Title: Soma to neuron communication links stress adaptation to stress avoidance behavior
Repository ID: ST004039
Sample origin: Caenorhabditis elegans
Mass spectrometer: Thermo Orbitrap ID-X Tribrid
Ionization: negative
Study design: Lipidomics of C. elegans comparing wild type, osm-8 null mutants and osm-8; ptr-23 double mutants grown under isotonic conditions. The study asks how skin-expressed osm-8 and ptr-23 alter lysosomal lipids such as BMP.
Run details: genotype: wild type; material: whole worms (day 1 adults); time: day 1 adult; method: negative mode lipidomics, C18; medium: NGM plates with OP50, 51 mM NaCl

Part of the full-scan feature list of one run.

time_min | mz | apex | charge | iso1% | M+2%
16.34 | 330.164 | 5.7e4 | - | - | -
16.34 | 589.323 | 5.6e4 | - | - | -
16.34 | 633.349 | 5.2e4 | - | - | -
16.34 | 411.202 | 5.0e4 | - | - | -
16.34 | 499.327 | 4.7e4 | - | - | -
16.36 | 842.627 | 2.3e5 | 1 | 56 | -
16.36 | 695.582 | 1.9e5 | - | - | -
16.36 | 626.572 | 1.5e5 | - | - | -
16.36 | 805.570 | 1.1e5 | - | - | -
16.36 | 369.155 | 8.2e4 | - | - | -
16.36 | 589.286 | 7.9e4 | - | - | -
16.36 | 451.218 | 7.8e4 | - | - | -
16.36 | 473.202 | 6.2e4 | - | - | -
16.36 | 513.306 | 6.0e4 | - | - | -
16.36 | 474.286 | 5.7e4 | - | - | -
16.36 | 531.244 | 5.7e4 | - | - | -
16.36 | 373.259 | 5.4e4 | - | - | -
16.36 | 455.301 | 5.2e4 | - | - | -
16.36 | 411.311 | 5.1e4 | - | - | -
16.36 | 405.249 | 4.9e4 | - | - | -
16.36 | 353.306 | 4.8e4 | - | - | -
16.36 | 485.275 | 4.7e4 | - | - | -
16.39 | 415.233 | 2.1e5 | - | - | -
16.39 | 443.192 | 8.5e4 | - | - | -
16.39 | 318.164 | 8.4e4 | - | - | -
16.39 | 339.144 | 8.2e4 | - | - | -
16.39 | 353.196 | 8.0e4 | - | - | -
16.39 | 393.212 | 6.5e4 | - | - | -
16.39 | 297.098 | 5.9e4 | - | - | -
16.39 | 499.291 | 5.3e4 | - | - | -
16.39 | 415.306 | 4.9e4 | - | - | -
16.39 | 559.348 | 4.8e4 | - | - | -
16.41 | 759.601 | 3.4e5 | 1 | 46 | -
16.41 | 1434.127 | 2.3e5 | 1 | 88 | -
16.41 | 942.640 | 9.7e4 | - | - | -
16.41 | 420.232 | 6.5e4 | - | - | -
16.41 | 455.228 | 5.7e4 | - | - | -
16.41 | 375.238 | 5.6e4 | - | - | -
16.44 | 845.674 | 3.5e5 | 1 | 57 | 13
16.44 | 585.510 | 2.6e5 | - | - | -
16.44 | 664.588 | 8.4e4 | - | - | -
16.44 | 519.317 | 5.5e4 | - | - | -
16.47 | 727.609 | 3.7e5 | - | - | -
16.47 | 981.710 | 1.4e5 | - | - | -
16.47 | 365.267 | 7.7e4 | - | - | -
16.47 | 314.010 | 5.5e4 | - | - | -
16.49 | 656.583 | 2.4e5 | - | - | -
16.49 | 689.535 | 2.3e5 | - | - | -
16.49 | 694.598 | 8.6e4 | - | - | -
16.52 | 828.656 | 3.8e5 | - | - | -
16.52 | 641.547 | 3.7e5 | - | - | -
16.52 | 732.554 | 2.1e5 | - | - | -
16.52 | 285.098 | 1.2e5 | - | - | -
16.52 | 840.573 | 1.0e5 | - | - | -
16.52 | 466.310 | 6.4e4 | - | - | -
16.54 | 671.602 | 4.7e5 | - | - | -
16.54 | 1472.142 | 2.3e5 | 1 | 91 | 62
16.54 | 750.586 | 1.9e5 | 1 | 63 | -
16.54 | 705.563 | 1.9e5 | - | - | -
16.54 | 768.634 | 1.7e5 | - | - | -
16.54 | 317.197 | 1.2e5 | - | - | -
16.54 | 627.520 | 1.0e5 | - | - | -
16.54 | 641.090 | 9.0e4 | - | - | -
16.54 | 432.953 | 5.6e4 | - | - | -
16.57 | 754.618 | 4.7e5 | 1 | 40 | -
16.57 | 858.666 | 3.9e5 | 1 | 45 | -
16.57 | 1488.136 | 2.5e5 | 1 | 73 | 37
16.57 | 313.078 | 2.5e5 | - | - | -
16.57 | 726.589 | 2.0e5 | - | - | -
16.57 | 712.572 | 1.7e5 | - | - | -
16.57 | 758.522 | 1.5e5 | - | - | -
16.57 | 892.833 | 1.2e5 | - | - | -
16.57 | 738.588 | 1.0e5 | - | - | -
16.57 | 289.998 | 1.0e5 | - | - | -
16.57 | 840.653 | 7.3e4 | - | - | -
16.57 | 448.226 | 6.4e4 | - | - | -
16.57 | 393.176 | 5.4e4 | - | - | -
16.59 | 702.543 | 4.1e5 | - | - | -
16.59 | 654.568 | 3.2e5 | 1 | 46 | -
16.59 | 1480.106 | 2.6e5 | 1 | 87 | 40
16.59 | 791.554 | 2.0e5 | 1 | 52 | -
16.59 | 844.645 | 1.5e5 | - | - | -
16.59 | 697.572 | 1.2e5 | - | - | -
16.59 | 529.301 | 8.8e4 | - | - | -
16.59 | 591.302 | 6.8e4 | - | - | -
16.59 | 469.244 | 5.8e4 | - | - | -
16.59 | 563.270 | 5.5e4 | - | - | -
16.59 | 274.101 | 4.8e4 | - | - | -
16.62 | 668.510 | 1.2e5 | - | - | -
16.62 | 545.260 | 6.6e4 | - | - | -
16.64 | 741.624 | 2.1e5 | - | - | -
16.64 | 507.244 | 6.3e4 | - | - | -
16.67 | 709.598 | 3.9e5 | - | - | -
16.67 | 800.660 | 2.3e5 | - | - | -
16.67 | 814.640 | 2.3e5 | - | - | -
16.67 | 700.571 | 2.0e5 | - | - | -
16.67 | 732.599 | 1.8e5 | - | - | -
16.67 | 758.614 | 9.7e4 | - | - | -
16.67 | 427.306 | 8.1e4 | - | - | -
16.67 | 325.238 | 7.6e4 | - | - | -
16.67 | 421.244 | 6.7e4 | - | - | -
16.67 | 416.237 | 4.8e4 | - | - | -
16.69 | 686.594 | 2.7e5 | - | - | -
16.69 | 790.547 | 2.2e5 | - | - | -
16.69 | 927.677 | 1.8e5 | - | - | -
16.69 | 746.570 | 1.8e5 | 1 | 42 | -
16.69 | 670.562 | 1.0e5 | - | - | -
16.72 | 743.640 | 4.6e5 | 1 | 41 | -
16.72 | 878.699 | 4.1e5 | 1 | 27 | -
16.72 | 890.692 | 3.0e5 | - | - | -
16.72 | 664.588 | 3.0e5 | 1 | 36 | -
16.72 | 639.520 | 2.4e5 | 1 | 47 | -
16.72 | 626.547 | 2.2e5 | - | - | -
16.72 | 808.585 | 2.1e5 | - | - | -
16.72 | 780.589 | 1.3e5 | - | - | -
16.72 | 423.420 | 8.9e4 | - | - | -
16.72 | 311.150 | 7.5e4 | - | - | -
16.72 | 375.238 | 7.4e4 | - | - | -
16.72 | 535.312 | 6.1e4 | - | - | -
16.72 | 462.242 | 5.4e4 | - | - | -
16.72 | 727.551 | 5.3e4 | - | - | -
16.72 | 455.228 | 5.0e4 | - | - | -
16.75 | 840.572 | 2.1e5 | 1 | 60 | -
16.75 | 694.598 | 9.6e4 | - | - | -
16.75 | 413.254 | 7.5e4 | - | - | -
16.75 | 451.218 | 7.4e4 | - | - | -
16.75 | 575.307 | 6.7e4 | - | - | -
16.75 | 318.164 | 6.5e4 | - | - | -
16.75 | 403.270 | 6.2e4 | - | - | -
16.75 | 529.265 | 5.7e4 | - | - | -
16.75 | 435.259 | 5.4e4 | - | - | -
16.75 | 332.143 | 5.2e4 | - | - | -
16.75 | 605.318 | 5.1e4 | - | - | -
16.75 | 577.286 | 5.0e4 | - | - | -
16.75 | 295.119 | 4.8e4 | - | - | -
16.77 | 820.533 | 1.9e5 | 1 | 35 | -
16.77 | 836.577 | 1.4e5 | - | - | -
16.77 | 940.669 | 1.2e5 | - | - | -
16.77 | 858.622 | 1.1e5 | - | - | -
16.77 | 383.171 | 1.1e5 | - | - | -
16.77 | 595.542 | 9.7e4 | - | - | -
16.77 | 515.286 | 8.5e4 | - | - | -
16.77 | 475.291 | 8.0e4 | - | - | -
16.77 | 771.637 | 7.8e4 | - | - | -
16.77 | 441.249 | 7.4e4 | - | - | -
16.77 | 403.160 | 7.1e4 | - | - | -
16.77 | 515.249 | 6.2e4 | - | - | -
16.77 | 415.270 | 5.9e4 | - | - | -
16.77 | 390.185 | 5.9e4 | - | - | -
16.77 | 457.207 | 5.8e4 | - | - | -
16.77 | 443.301 | 5.2e4 | - | - | -
16.77 | 409.332 | 5.1e4 | - | - | -
16.77 | 325.275 | 4.7e4 | - | - | -
16.80 | 861.641 | 4.7e5 | 1 | 50 | -
16.80 | 704.558 | 4.3e5 | 1 | 46 | -
16.80 | 1490.152 | 3.8e5 | 1 | 76 | 47
16.80 | 608.562 | 3.7e5 | - | - | -
16.80 | 730.608 | 3.4e5 | 1 | 36 | -
16.80 | 703.551 | 3.0e5 | - | - | -
16.80 | 671.557 | 2.5e5 | - | - | -
16.80 | 1486.155 | 2.4e5 | 1 | 102 | 76
16.80 | 834.622 | 2.4e5 | 1 | 55 | -
16.80 | 411.347 | 8.4e4 | - | - | -
16.80 | 418.216 | 7.2e4 | - | - | -
16.80 | 340.293 | 7.2e4 | - | - | -
16.80 | 339.181 | 6.8e4 | - | - | -
16.80 | 459.296 | 6.4e4 | - | - | -
16.80 | 591.338 | 6.0e4 | - | - | -
16.80 | 369.155 | 5.9e4 | - | - | -
16.80 | 519.317 | 5.3e4 | - | - | -
16.82 | 1460.142 | 1.9e5 | - | - | -
16.82 | 1484.140 | 1.2e5 | 1 | 109 | -
16.82 | 274.137 | 7.0e4 | - | - | -
16.82 | 427.270 | 6.8e4 | - | - | -
16.82 | 545.296 | 6.4e4 | - | - | -
16.82 | 479.249 | 6.0e4 | - | - | -
16.82 | 295.228 | 6.0e4 | - | - | -
16.82 | 367.249 | 4.9e4 | - | - | -
16.85 | 874.653 | 4.0e5 | 1 | 58 | 20
16.85 | 848.637 | 1.9e5 | 1 | 72 | -
16.85 | 793.570 | 1.4e5 | 1 | 45 | -
16.85 | 727.628 | 7.9e4 | - | - | -
16.85 | 878.660 | 7.8e4 | - | - | -
16.85 | 487.291 | 7.8e4 | - | - | -
16.85 | 343.249 | 7.4e4 | - | - | -
16.85 | 300.153 | 7.2e4 | - | - | -
16.85 | 397.332 | 6.9e4 | - | - | -
16.85 | 299.259 | 6.7e4 | - | - | -
16.85 | 301.093 | 6.7e4 | - | - | -
16.85 | 499.254 | 6.4e4 | - | - | -
16.85 | 399.275 | 6.4e4 | - | - | -
16.85 | 485.239 | 5.8e4 | - | - | -
16.85 | 501.234 | 5.4e4 | - | - | -
16.85 | 334.159 | 5.4e4 | - | - | -
16.85 | 369.228 | 5.2e4 | - | - | -
16.85 | 423.384 | 5.2e4 | - | - | -
16.85 | 385.295 | 5.1e4 | - | - | -
16.85 | 391.233 | 5.0e4 | - | - | -
16.87 | 957.686 | 2.6e5 | 1 | 50 | -
16.87 | 293.176 | 2.1e5 | 1 | 21 | -
16.87 | 269.176 | 1.1e5 | - | - | -
16.87 | 292.192 | 7.8e4 | - | - | -
16.87 | 299.222 | 7.5e4 | - | - | -
16.87 | 353.160 | 7.1e4 | - | - | -
16.87 | 441.322 | 5.7e4 | - | - | -
16.87 | 305.124 | 5.3e4 | - | - | -
16.87 | 434.211 | 5.2e4 | - | - | -
16.87 | 515.322 | 5.1e4 | - | - | -
16.87 | 575.343 | 5.0e4 | - | - | -
16.87 | 485.275 | 4.9e4 | - | - | -
16.87 | 359.243 | 4.9e4 | - | - | -
16.87 | 325.311 | 4.8e4 | - | - | -
16.90 | 796.585 | 3.6e5 | 1 | 55 | -
16.90 | 912.669 | 7.8e4 | - | - | -
16.90 | 339.144 | 7.6e4 | - | - | -
16.90 | 271.228 | 6.6e4 | - | - | -
16.92 | 746.570 | 4.1e5 | 1 | 43 | -
16.92 | 882.658 | 1.5e5 | 1 | 55 | -
16.92 | 782.606 | 1.4e5 | - | - | -
16.92 | 801.648 | 1.3e5 | - | - | -
16.92 | 866.588 | 1.2e5 | - | - | -
16.92 | 260.122 | 7.4e4 | - | - | -
16.92 | 347.134 | 7.1e4 | - | - | -
16.92 | 545.260 | 5.7e4 | - | - | -
16.92 | 347.207 | 5.5e4 | - | - | -
16.92 | 411.311 | 5.5e4 | - | - | -
16.92 | 507.354 | 4.7e4 | - | - | -
16.92 | 388.205 | 4.7e4 | - | - | -
16.95 | 972.695 | 2.9e5 | - | - | -
16.95 | 893.667 | 2.9e5 | - | - | -
16.95 | 866.648 | 2.3e5 | - | - | -
16.95 | 389.291 | 6.6e4 | - | - | -
16.95 | 385.150 | 5.4e4 | - | - | -
16.97 | 798.562 | 2.0e5 | 1 | 41 | -
16.97 | 794.608 | 2.0e5 | 1 | 48 | -
16.97 | 507.244 | 5.0e4 | - | - | -
16.97 | 473.202 | 4.6e4 | - | - | -
17.00 | 838.593 | 3.9e5 | 1 | 51 | -
17.00 | 658.554 | 2.0e5 | - | - | -
17.00 | 613.504 | 1.5e5 | - | - | -
17.00 | 989.713 | 8.7e4 | - | - | -
17.00 | 719.465 | 4.8e4 | - | - | -
17.00 | 357.264 | 4.8e4 | - | - | -
17.02 | 583.567 | 2.8e5 | 1 | 39 | -
17.02 | 682.526 | 1.2e5 | - | - | -
17.02 | 655.507 | 1.1e5 | 1 | 66 | -
17.02 | 314.010 | 6.2e4 | - | - | -
17.02 | 341.124 | 5.3e4 | - | - | -
17.05 | 757.618 | 2.5e5 | - | - | -
17.05 | 798.600 | 1.9e5 | 1 | 55 | -
17.05 | 995.726 | 1.1e5 | 1 | 77 | -
17.05 | 365.267 | 1.1e5 | - | - | -
17.05 | 846.657 | 8.7e4 | - | - | -
17.10 | 861.696 | 1.2e5 | - | - | -
17.10 | 337.236 | 6.2e4 | - | - | -
17.13 | 670.599 | 4.6e5 | 1 | 34 | -
17.13 | 423.420 | 3.9e5 | 1 | 38 | -
17.13 | 854.588 | 3.9e5 | 1 | 61 | -
17.13 | 708.614 | 3.9e5 | 1 | 50 | -
17.13 | 741.568 | 1.3e5 | - | - | -
17.13 | 769.594 | 9.8e4 | - | - | -
17.15 | 746.569 | 2.0e5 | - | - | -
17.15 | 884.674 | 8.1e4 | - | - | -
17.18 | 592.566 | 4.4e5 | - | - | -
17.18 | 1396.170 | 4.1e5 | 1 | 96 | 45
17.18 | 812.661 | 3.5e5 | - | - | -
17.18 | 752.549 | 3.2e5 | 1 | 49 | -
17.18 | 847.689 | 2.8e5 | 1 | 55 | -
17.18 | 628.543 | 2.1e5 | - | - | -
17.18 | 638.572 | 1.7e5 | - | - | -
17.18 | 521.260 | 9.4e4 | - | - | -
17.18 | 413.290 | 7.6e4 | - | - | -
17.18 | 258.142 | 4.8e4 | - | - | -
17.20 | 810.601 | 4.8e5 | 1 | 41 | -
17.20 | 796.629 | 4.3e5 | 1 | 49 | 18
17.20 | 686.621 | 3.5e5 | - | - | -
17.20 | 710.593 | 2.5e5 | - | - | -
17.20 | 1342.159 | 2.5e5 | - | - | -
17.20 | 740.604 | 2.5e5 | - | - | -
17.20 | 762.591 | 1.7e5 | - | - | -
17.20 | 750.624 | 1.4e5 | - | - | -
17.20 | 1448.162 | 1.2e5 | - | - | -
17.20 | 755.622 | 9.9e4 | - | - | -
17.20 | 395.192 | 9.6e4 | - | - | -
17.20 | 696.577 | 9.4e4 | - | - | -
17.20 | 404.200 | 7.6e4 | - | - | -
17.20 | 330.164 | 5.4e4 | - | - | -
17.20 | 309.280 | 5.2e4 | - | - | -
17.23 | 1347.199 | 4.7e5 | 1 | 104 | -
17.23 | 698.593 | 3.8e5 | 1 | 59 | -
17.23 | 714.587 | 3.6e5 | 1 | 47 | -
17.23 | 906.847 | 3.3e5 | 1 | 60 | 30
17.23 | 665.583 | 3.1e5 | - | - | -
17.23 | 711.589 | 3.0e5 | 1 | 40 | -
17.23 | 599.525 | 2.9e5 | - | - | -
17.23 | 706.609 | 2.7e5 | 1 | 40 | -
17.23 | 900.668 | 2.7e5 | 1 | 55 | -
17.23 | 752.603 | 2.7e5 | 1 | 45 | -
17.23 | 878.816 | 2.6e5 | 1 | 50 | -
17.23 | 742.618 | 2.3e5 | 1 | 47 | -
17.23 | 712.609 | 2.1e5 | - | - | -
17.23 | 1282.138 | 2.1e5 | 1 | 108 | -
17.23 | 780.565 | 2.0e5 | - | - | -
17.23 | 862.653 | 1.9e5 | 1 | 56 | -
17.23 | 882.703 | 1.9e5 | - | - | -
17.23 | 622.611 | 1.9e5 | - | - | -
17.23 | 838.676 | 1.7e5 | - | - | -
17.23 | 780.635 | 1.6e5 | - | - | -
17.23 | 839.680 | 1.5e5 | - | - | -
17.23 | 752.640 | 1.2e5 | - | - | -
17.23 | 726.589 | 1.1e5 | - | - | -
17.23 | 391.160 | 9.7e4 | - | - | -
17.25 | 313.078 | 1.6e5 | - | - | -
17.25 | 810.646 | 1.3e5 | - | - | -
17.28 | 877.700 | 1.7e5 | - | - | -
17.28 | 327.254 | 1.2e5 | - | - | -
17.28 | 434.211 | 6.0e4 | - | - | -
17.30 | 941.692 | 2.6e5 | 1 | 48 | -
17.30 | 419.264 | 7.0e4 | - | - | -
17.30 | 403.160 | 5.5e4 | - | - | -
17.30 | 431.264 | 5.4e4 | - | - | -
17.33 | 708.614 | 4.7e5 | 1 | 49 | -
17.33 | 814.586 | 4.2e5 | 1 | 66 | -
17.33 | 690.580 | 3.9e5 | 1 | 52 | -
17.33 | 513.488 | 2.9e5 | - | - | -
17.33 | 776.639 | 2.6e5 | - | - | -
17.33 | 800.660 | 1.4e5 | - | - | -
17.33 | 892.714 | 1.4e5 | - | - | -
17.33 | 817.656 | 1.2e5 | - | - | -
17.33 | 648.593 | 1.1e5 | - | - | -
17.33 | 355.176 | 1.0e5 | - | - | -
17.33 | 744.635 | 9.2e4 | 1 | 56 | -
17.33 | 425.327 | 6.4e4 | - | - | -
17.33 | 515.286 | 5.8e4 | - | - | -
17.33 | 349.186 | 5.0e4 | - | - | -
17.33 | 360.174 | 4.7e4 | - | - | -
17.35 | 653.609 | 1.0e5 | - | - | -
17.35 | 457.280 | 7.2e4 | - | - | -
17.35 | 509.260 | 6.9e4 | - | - | -
17.35 | 347.207 | 5.7e4 | - | - | -
17.35 | 432.231 | 5.4e4 | - | - | -
17.35 | 413.327 | 4.8e4 | - | - | -
17.38 | 934.697 | 3.5e5 | 1 | 56 | -
17.38 | 680.583 | 3.3e5 | - | - | -
17.38 | 341.160 | 1.3e5 | - | - | -
17.38 | 1000.734 | 9.8e4 | - | - | -
17.38 | 417.249 | 9.6e4 | - | - | -
17.38 | 491.286 | 9.5e4 | - | - | -
17.38 | 373.150 | 8.5e4 | - | - | -
17.38 | 285.098 | 7.8e4 | - | - | -
17.38 | 357.228 | 7.7e4 | - | - | -
17.38 | 355.212 | 7.2e4 | - | - | -
17.38 | 371.280 | 6.9e4 | - | - | -
17.38 | 533.260 | 6.8e4 | - | - | -
17.38 | 443.264 | 6.7e4 | - | - | -
17.38 | 455.337 | 6.5e4 | - | - | -
17.38 | 453.234 | 6.3e4 | - | - | -
17.38 | 531.317 | 6.1e4 | - | - | -
17.38 | 547.312 | 6.0e4 | - | - | -
17.38 | 487.218 | 5.8e4 | - | - | -
17.38 | 531.244 | 5.0e4 | - | - | -
17.38 | 274.137 | 5.0e4 | - | - | -
17.38 | 481.229 | 4.7e4 | - | - | -
17.38 | 353.196 | 4.7e4 | - | - | -
17.38 | 505.228 | 4.7e4 | - | - | -
17.38 | 411.311 | 4.7e4 | - | - | -
17.38 | 589.323 | 4.6e4 | - | - | -
17.41 | 826.593 | 4.0e5 | 1 | 47 | -
17.41 | 1488.173 | 1.3e5 | - | - | -
17.41 | 387.166 | 1.3e5 | - | - | -
17.41 | 311.222 | 1.1e5 | - | - | -
17.41 | 421.207 | 9.9e4 | - | - | -
17.41 | 503.286 | 9.1e4 | - | - | -
17.41 | 333.192 | 9.0e4 | - | - | -
17.41 | 341.233 | 8.5e4 | - | - | -
17.41 | 355.285 | 8.2e4 | - | - | -
17.41 | 363.166 | 7.9e4 | - | - | -
17.41 | 268.236 | 7.8e4 | - | - | -
17.41 | 383.280 | 7.6e4 | - | - | -
17.41 | 397.186 | 7.4e4 | - | - | -
17.41 | 465.234 | 7.4e4 | - | - | -
17.41 | 545.296 | 7.3e4 | - | - | -
17.41 | 325.275 | 6.9e4 | - | - | -
17.41 | 471.223 | 6.3e4 | - | - | -
17.41 | 299.222 | 6.2e4 | - | - | -
17.41 | 411.347 | 6.1e4 | - | - | -
17.41 | 529.265 | 5.8e4 | - | - | -
17.41 | 507.244 | 5.7e4 | - | - | -
17.41 | 427.233 | 5.5e4 | - | - | -
17.41 | 393.212 | 5.4e4 | - | - | -
17.41 | 437.202 | 5.4e4 | - | - | -
17.41 | 270.252 | 5.3e4 | - | - | -
17.41 | 359.243 | 4.8e4 | - | - | -
17.41 | 367.285 | 4.7e4 | - | - | -
17.41 | 346.158 | 4.7e4 | - | - | -
17.43 | 749.587 | 4.2e5 | 1 | 51 | -
17.43 | 317.124 | 1.2e5 | - | - | -
17.43 | 457.244 | 8.8e4 | - | - | -
17.43 | 517.265 | 8.2e4 | - | - | -
17.43 | 870.666 | 7.9e4 | - | - | -
